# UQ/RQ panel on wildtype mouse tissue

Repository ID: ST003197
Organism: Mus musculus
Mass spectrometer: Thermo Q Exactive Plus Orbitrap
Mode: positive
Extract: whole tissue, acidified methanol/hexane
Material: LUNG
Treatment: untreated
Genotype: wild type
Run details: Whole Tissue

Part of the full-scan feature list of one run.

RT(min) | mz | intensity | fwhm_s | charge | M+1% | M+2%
4.93 | 837.584 | 3.9e4 | 13 | - | - | -
4.93 | 955.738 | 3.7e4 | 4 | - | - | -
4.93 | 654.555 | 3.6e4 | 4 | - | - | -
4.93 | 812.672 | 3.4e4 | 8 | - | - | -
4.93 | 821.587 | 3.3e4 | 19 | - | - | -
4.93 | 785.581 | 3.3e4 | 10 | - | - | -
4.93 | 994.671 | 3.3e4 | 27 | - | - | -
4.93 | 705.504 | 3.0e4 | 10 | - | - | -
4.93 | 800.562 | 2.9e4 | 7 | - | - | -
4.93 | 606.415 | 2.8e4 | 4 | - | - | -
4.93 | 711.431 | 2.7e4 | 11 | - | - | -
4.93 | 956.753 | 2.7e4 | 4 | - | - | -
4.93 | 769.609 | 2.5e4 | 7 | - | - | -
4.93 | 715.444 | 2.3e4 | 6 | - | - | -
4.94 | 925.713 | 6.6e4 | 6 | 1 | 84 | -
4.94 | 793.546 | 5.3e4 | 20 | - | - | -
4.94 | 609.602 | 4.6e4 | 6 | - | - | -
4.94 | 899.715 | 4.4e4 | 5 | - | - | -
4.94 | 853.603 | 4.2e4 | 10 | - | - | -
4.94 | 811.656 | 4.1e4 | 6 | - | - | -
4.94 | 601.528 | 3.9e4 | 17 | - | - | -
4.94 | 802.614 | 3.6e4 | 54 | - | - | -
4.94 | 733.543 | 3.6e4 | 8 | - | - | -
4.94 | 704.511 | 3.4e4 | 4 | - | - | -
4.94 | 691.460 | 3.0e4 | 10 | - | - | -
4.94 | 633.427 | 2.8e4 | 10 | - | - | -
4.94 | 851.581 | 2.7e4 | 6 | - | - | -
4.94 | 755.553 | 2.7e4 | 10 | - | - | -
4.94 | 672.532 | 2.6e4 | 9 | - | - | -
4.94 | 824.690 | 2.6e4 | 14 | - | - | -
4.94 | 788.629 | 2.3e4 | 4 | - | - | -
4.95 | 877.756 | 3.1e4 | 6 | - | - | -
4.95 | 851.717 | 2.5e4 | 13 | - | - | -
4.96 | 860.741 | 6.0e4 | 9 | 1 | 25 | -
4.96 | 878.759 | 3.3e4 | 9 | - | - | -
4.96 | 851.740 | 2.8e4 | 6 | - | - | -
4.96 | 806.698 | 2.7e4 | 20 | - | - | -
4.97 | 743.432 | 5.3e4 | 6 | - | - | -
4.97 | 847.617 | 3.5e4 | 9 | - | - | -
4.97 | 852.736 | 3.2e4 | 15 | - | - | -
4.97 | 906.782 | 2.6e4 | 2 | - | - | -
4.97 | 617.499 | 2.3e4 | 6 | - | - | -
4.98 | 834.720 | 5.2e4 | 6 | - | - | -
4.98 | 808.715 | 3.2e4 | 9 | - | - | -
4.99 | 797.648 | 6.1e4 | 6 | - | - | -
4.99 | 681.490 | 4.0e4 | 7 | - | - | -
4.99 | 977.713 | 3.9e4 | 4 | - | - | -
4.99 | 825.700 | 3.9e4 | 8 | - | - | -
4.99 | 642.593 | 3.8e4 | 5 | - | - | -
4.99 | 766.651 | 3.6e4 | 6 | 1 | 46 | -
4.99 | 639.663 | 3.5e4 | 14 | - | - | -
4.99 | 621.545 | 3.4e4 | 4 | - | - | -
4.99 | 764.516 | 3.1e4 | 6 | - | - | -
4.99 | 772.642 | 3.0e4 | 7 | - | - | -
4.99 | 728.577 | 2.6e4 | 7 | - | - | -
5.00 | 750.538 | 5.6e4 | 9 | - | - | -
5.00 | 947.613 | 3.8e4 | 6 | - | - | -
5.00 | 792.680 | 3.5e4 | 7 | - | - | -
5.00 | 765.512 | 3.1e4 | 5 | - | - | -
5.00 | 795.535 | 2.8e4 | 14 | - | - | -
5.00 | 725.436 | 2.5e4 | 10 | - | - | -
5.00 | 831.469 | 2.4e4 | 2 | - | - | -
5.01 | 674.639 | 6.0e4 | 5 | 1 | 39 | -
5.01 | 740.521 | 4.8e4 | 5 | - | - | -
5.01 | 743.549 | 3.3e4 | 7 | 1 | 69 | -
5.01 | 705.551 | 3.1e4 | 3 | - | - | -
5.01 | 767.505 | 2.8e4 | 6 | 1 | 39 | -
5.02 | 686.581 | 5.4e4 | 4 | - | - | -
5.02 | 771.629 | 5.2e4 | 4 | - | - | -
5.02 | 661.458 | 2.5e4 | 7 | - | - | -
5.02 | 656.634 | 2.5e4 | 4 | - | - | -
5.02 | 904.784 | 2.4e4 | 7 | - | - | -
5.03 | 751.553 | 6.7e4 | 6 | - | - | -
5.03 | 801.486 | 6.5e4 | 13 | 1 | 45 | -
5.03 | 901.690 | 6.0e4 | 24 | - | - | -
5.03 | 737.474 | 5.1e4 | 12 | - | - | -
5.03 | 959.715 | 4.5e4 | 18 | - | - | -
5.03 | 652.639 | 4.1e4 | 15 | 1 | 46 | -
5.03 | 827.601 | 3.8e4 | 4 | - | - | -
5.03 | 786.613 | 3.6e4 | 11 | - | - | -
5.03 | 716.547 | 3.5e4 | 5 | - | - | -
5.03 | 777.577 | 3.2e4 | 30 | - | - | -
5.03 | 846.628 | 2.9e4 | 7 | - | - | -
5.03 | 975.712 | 2.5e4 | 4 | - | - | -
5.03 | 726.587 | 2.3e4 | 9 | - | - | -
5.04 | 859.713 | 5.0e4 | 8 | - | - | -
5.05 | 675.501 | 3.0e4 | 4 | - | - | -
5.06 | 725.553 | 2.7e4 | 3 | - | - | -
5.06 | 711.422 | 2.7e4 | 14 | 1 | 43 | -
5.06 | 672.622 | 2.7e4 | 8 | - | - | -
5.06 | 674.502 | 2.6e4 | 8 | - | - | -
5.07 | 647.463 | 6.6e4 | 31 | - | - | -
5.07 | 820.729 | 6.1e4 | 2 | - | - | -
5.07 | 819.725 | 5.5e4 | 3 | - | - | -
5.07 | 758.451 | 5.4e4 | 67 | - | - | -
5.07 | 961.734 | 5.4e4 | 4 | 1 | 66 | -
5.07 | 732.540 | 5.3e4 | 9 | - | - | -
5.07 | 707.470 | 5.0e4 | 43 | - | - | -
5.07 | 864.612 | 4.7e4 | 9 | - | - | -
5.07 | 900.684 | 3.9e4 | 6 | - | - | -
